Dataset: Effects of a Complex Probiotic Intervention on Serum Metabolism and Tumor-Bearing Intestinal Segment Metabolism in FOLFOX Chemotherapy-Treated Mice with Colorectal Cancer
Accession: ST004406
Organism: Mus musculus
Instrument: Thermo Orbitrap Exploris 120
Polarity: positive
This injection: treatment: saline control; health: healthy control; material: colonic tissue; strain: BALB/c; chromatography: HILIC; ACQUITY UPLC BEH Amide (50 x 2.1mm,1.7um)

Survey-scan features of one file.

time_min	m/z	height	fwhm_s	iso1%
1.84	933.628	2.3e6	7	55
1.84	570.355	2.2e6	5	-
1.84	97.400	2.1e6	3	-
1.84	420.286	1.9e6	3	-
1.84	552.399	1.8e6	4	-
1.84	887.588	1.7e6	4	48
1.84	745.583	1.5e6	6	43
1.84	897.571	1.4e6	5	65
1.84	109.575	1.1e6	4	-
1.84	266.284	9.9e5	4	-
1.84	474.295	8.0e5	7	-
1.84	614.452	7.5e5	3	-
1.84	511.387	6.8e5	3	-
1.84	362.113	6.6e5	5	-
1.84	395.256	6.6e5	3	-
1.84	1005.628	4.9e5	3	-
1.84	810.599	4.6e5	5	-
1.84	97.511	4.4e5	3	-
1.84	162.066	3.9e5	4	-
1.86	538.386	2.7e6	3	23
1.86	959.640	1.2e6	3	46
1.86	987.673	8.7e5	4	54
1.86	1105.724	7.9e5	3	-
1.86	913.542	7.0e5	3	-
1.86	136.061	5.0e5	5	-
1.86	1118.227	4.4e5	3	-
1.86	732.608	3.7e5	3	-
1.86	142.026	3.2e5	3	-
1.87	873.571	3.1e6	3	48
1.87	588.438	2.2e6	3	28
1.87	576.439	2.1e6	3	47
1.87	586.422	1.9e6	4	31
1.87	492.368	1.9e6	4	33
1.87	582.423	1.0e6	3	-
1.87	316.248	7.7e5	3	-
1.87	520.288	7.6e5	3	-
1.87	472.400	6.5e5	3	-
1.87	983.641	5.1e5	4	-
1.88	140.002	2.0e6	3	-
1.88	468.308	2.0e6	3	24
1.88	158.165	1.9e6	5	-
1.88	446.263	1.6e6	3	-
1.88	112.050	1.5e6	9	-
1.88	552.438	1.4e6	3	-
1.88	409.198	1.1e6	3	-
1.88	812.542	9.5e5	4	42
1.88	516.322	8.3e5	3	-
1.88	335.221	8.1e5	3	-
1.88	836.542	7.0e5	5	56
1.88	691.537	6.3e5	3	-
1.88	490.353	6.1e5	3	-
1.88	317.211	5.9e5	3	-
1.88	118.032	5.5e5	6	-
1.88	116.107	5.4e5	4	-
1.88	97.076	5.3e5	4	-
1.88	416.300	4.7e5	3	-
1.88	167.048	4.6e5	3	-
1.88	130.159	4.5e5	32	-
1.88	231.058	3.8e5	4	-
1.88	142.035	3.8e5	5	-
1.88	163.050	3.5e5	3	-
1.88	88.050	3.4e5	3	-
1.88	124.024	3.3e5	3	-
1.88	131.094	3.3e5	3	-
1.89	692.363	2.3e6	3	-
1.89	560.406	2.2e6	3	35
1.89	550.422	2.1e6	3	-
1.89	556.374	1.6e6	5	-
1.89	227.139	5.1e5	3	-
1.90	466.351	3.2e6	3	30
1.90	468.367	2.6e6	3	27
1.90	558.389	2.0e6	3	26
1.90	314.145	2.0e6	3	-
1.90	138.043	2.0e6	4	-
1.90	327.141	1.2e6	3	-
1.90	342.176	1.2e6	3	-
1.90	332.096	1.1e6	5	-
1.90	380.131	9.3e5	3	-
1.91	237.123	8.2e5	3	-
1.92	750.403	3.0e6	3	36
1.92	520.376	3.0e6	4	-
1.92	384.274	7.3e5	3	-
1.92	504.308	5.3e5	3	-
1.93	112.861	2.4e6	3	-
1.93	566.424	2.4e6	3	-
1.93	127.095	2.1e6	4	-
1.93	798.441	2.0e6	3	-
1.93	971.681	1.8e6	5	60
1.93	518.358	1.4e6	4	-
1.93	127.345	6.8e5	3	-
1.94	125.000	4.4e5	5	-
1.95	544.317	3.3e6	3	-
1.95	512.371	3.1e6	3	-
1.95	528.343	3.0e6	5	-
1.95	516.340	1.2e6	3	-
1.95	109.970	1.1e6	3	-
1.95	478.291	1.1e6	3	-
1.95	285.082	1.0e6	5	-
1.95	110.082	7.9e5	3	-
1.97	540.413	1.8e6	3	-
